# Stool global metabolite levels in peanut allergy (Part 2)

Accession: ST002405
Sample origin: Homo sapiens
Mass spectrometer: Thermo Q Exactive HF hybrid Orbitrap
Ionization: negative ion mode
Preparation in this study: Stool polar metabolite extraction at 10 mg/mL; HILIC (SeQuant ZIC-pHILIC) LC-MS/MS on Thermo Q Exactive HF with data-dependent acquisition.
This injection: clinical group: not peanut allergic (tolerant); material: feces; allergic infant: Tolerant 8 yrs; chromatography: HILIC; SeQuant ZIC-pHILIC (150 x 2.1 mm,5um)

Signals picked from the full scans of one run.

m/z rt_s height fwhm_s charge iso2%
89.0390 3 2.6e5 8 - -
174.9853 5 3.8e5 7 - -
91.0025 6 1.5e6 8 - -
116.0706 7 1.9e6 7 1 -
130.0864 7 1.7e6 9 1 -
91.0389 7 1.7e6 4 - -
281.2484 7 9.8e5 7 1 -
176.0711 7 9.6e5 7 1 -
163.0605 7 8.0e5 5 1 10
161.0449 7 7.2e5 9 1 4
96.9687 7 7.2e5 5 - -
112.0507 7 6.3e5 5 - -
255.2327 7 6.1e5 13 - -
233.1040 7 4.3e5 5 1 -
143.0707 7 3.2e5 13 1 -
171.1384 7 2.9e5 14 1 -
128.0347 7 2.8e5 5 - -
88.0394 9 2.1e6 9 1 -
84.0080 9 1.8e6 9 1 -
101.0597 9 1.3e6 10 1 -
111.0190 9 1.2e6 10 1 -
87.0441 9 8.4e5 10 1 2
114.0551 9 8.3e5 9 1 -
73.0284 9 8.3e5 12 - -
157.1227 9 7.3e5 18 1 -
143.1069 9 7.1e5 14 1 -
102.0550 9 6.9e5 9 - -
115.0755 9 4.8e5 13 1 9
98.0237 9 3.3e5 21 - -
91.0210 15 2.5e6 166 - -
233.1656 17 4.4e5 57 - -
166.9567 89 2.7e5 141 - -
93.0335 105 3.7e5 158 1 -
106.0400 118 4.5e5 26 1 -
146.9651 132 6.3e5 140 - -
228.9315 132 2.7e5 138 - -
166.0536 136 5.5e5 146 1 -
100.9845 147 1.1e6 151 - -
188.9388 147 4.5e5 132 - -
144.9746 148 6.9e5 146 - -
94.9795 150 1.6e6 161 - -
219.1751 155 1.3e6 173 - -
588.4665 159 3.9e5 15 1 -
465.3044 161 8.7e6 12 1 3
278.2252 161 2.8e5 15 2 -
325.1841 165 4.7e6 17 1 3
481.2985 165 4.2e5 17 1 -
311.2955 165 4.0e5 17 - -
339.3267 165 3.2e5 13 - -
300.1399 165 3.2e5 18 2 -
339.1996 167 1.9e6 14 1 -
309.2797 167 1.4e6 15 1 -
281.1607 167 6.4e5 13 - -
283.2640 168 2.8e7 16 1 1
311.1685 168 7.5e6 15 1 4
281.3331 168 1.3e6 11 1 -
255.3061 168 7.7e5 11 1 -
279.3170 168 7.4e5 18 1 -
255.1580 168 6.7e5 7 1 -
279.1473 168 5.8e5 7 1 -
329.2484 168 5.4e5 15 1 -
300.1216 168 4.9e5 13 2 -
295.2639 168 3.0e5 17 1 -
307.1298 168 3.0e5 11 2 -
281.2485 170 1.6e8 17 1 1
255.2329 170 8.8e7 17 1 1
297.1528 170 4.0e6 13 1 7
269.2487 170 2.7e6 15 1 -
277.2174 170 2.5e6 15 1 -
305.2483 170 1.4e6 17 1 -
308.1371 170 7.9e5 16 2 -
307.2640 170 6.3e5 16 1 -
247.1355 170 5.1e5 16 2 -
241.2848 170 2.7e5 17 - -
286.2224 170 2.7e5 17 - -
295.1110 170 2.6e5 15 2 -
279.2331 172 9.4e7 15 1 -
241.2172 172 3.2e7 15 1 1
297.2435 172 2.0e7 15 1 -
253.2173 172 5.9e6 15 1 -
285.2433 172 1.9e6 15 1 -
281.1647 172 1.1e6 13 1 -
267.2329 172 7.5e5 17 1 -
303.2326 172 6.0e5 13 - -
357.2797 172 3.5e5 20 - -
327.2538 172 3.0e5 18 - -
827.4040 172 2.7e5 9 1 -
299.2591 174 8.4e7 15 1 1
227.2014 174 1.2e7 15 1 -
239.2015 174 7.7e6 15 1 -
269.2122 174 1.0e6 15 1 -
281.3347 174 9.7e5 18 1 -
255.1606 174 6.9e5 11 1 -
279.1503 174 6.8e5 11 1 -
293.2122 174 5.3e5 16 1 -
578.2241 174 3.8e5 18 1 -
301.1294 174 3.6e5 18 2 -
241.1506 174 2.6e5 11 - -
515.0215 174 2.6e5 13 1 -
515.2289 176 6.5e7 15 1 3
